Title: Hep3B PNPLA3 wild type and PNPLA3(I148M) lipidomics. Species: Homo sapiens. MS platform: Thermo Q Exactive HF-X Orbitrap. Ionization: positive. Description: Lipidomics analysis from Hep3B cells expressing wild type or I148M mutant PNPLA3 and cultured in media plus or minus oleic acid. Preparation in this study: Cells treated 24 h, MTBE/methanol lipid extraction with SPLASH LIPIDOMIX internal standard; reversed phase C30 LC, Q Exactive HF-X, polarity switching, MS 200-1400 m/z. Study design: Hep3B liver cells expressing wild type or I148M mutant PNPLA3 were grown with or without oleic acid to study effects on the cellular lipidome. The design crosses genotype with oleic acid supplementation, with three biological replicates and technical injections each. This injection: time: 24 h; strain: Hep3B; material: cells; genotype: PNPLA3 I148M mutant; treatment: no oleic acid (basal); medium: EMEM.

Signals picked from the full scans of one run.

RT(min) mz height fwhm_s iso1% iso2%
19.68 801.309 4.0e6 7 - -
19.68 520.508 3.6e6 5 - -
19.68 827.654 2.9e6 12 62 -
19.68 789.207 2.2e6 7 - -
19.69 815.653 6.7e6 8 55 20
19.69 1550.350 3.7e6 5 99 63
19.69 702.650 2.2e6 173 48 -
19.69 1627.456 1.6e6 10 - -
19.69 762.516 1.6e6 4 - -
19.69 644.494 1.1e6 32 - -
19.69 468.389 1.0e6 15 - -
19.71 825.738 4.3e6 5 - -
19.71 789.637 3.0e6 5 - -
19.74 813.911 2.9e6 11 - -
19.74 1654.413 2.2e6 14 81 54
19.74 1647.448 8.8e5 6 126 -
19.74 211.690 6.4e5 10 - -
19.75 1675.473 4.9e6 8 106 53
19.75 601.518 4.2e6 8 42 -
19.75 927.740 2.7e6 6 - -
19.75 668.617 2.0e6 109 - -
19.75 839.598 1.5e6 12 - -
19.75 854.001 1.5e6 11 - -
19.75 807.726 1.4e6 6 - -
19.75 719.649 1.3e6 115 - -
19.75 211.685 8.6e5 7 - -
19.75 313.274 7.4e5 9 - -
19.77 573.487 5.8e6 7 41 -
19.77 917.699 3.3e6 5 59 -
19.77 1725.490 3.1e6 6 122 91
19.77 952.796 3.0e6 5 66 -
19.77 1471.036 1.4e6 11 - -
19.77 978.813 1.1e6 5 80 -
19.77 452.394 8.3e5 12 - -
19.77 391.283 8.0e5 23 - -
19.78 902.780 5.4e6 12 72 33
19.78 1699.477 4.1e6 6 108 101
19.78 1751.503 2.1e6 5 - -
19.78 846.659 2.0e6 18 - -
19.78 1705.435 1.4e6 4 90 -
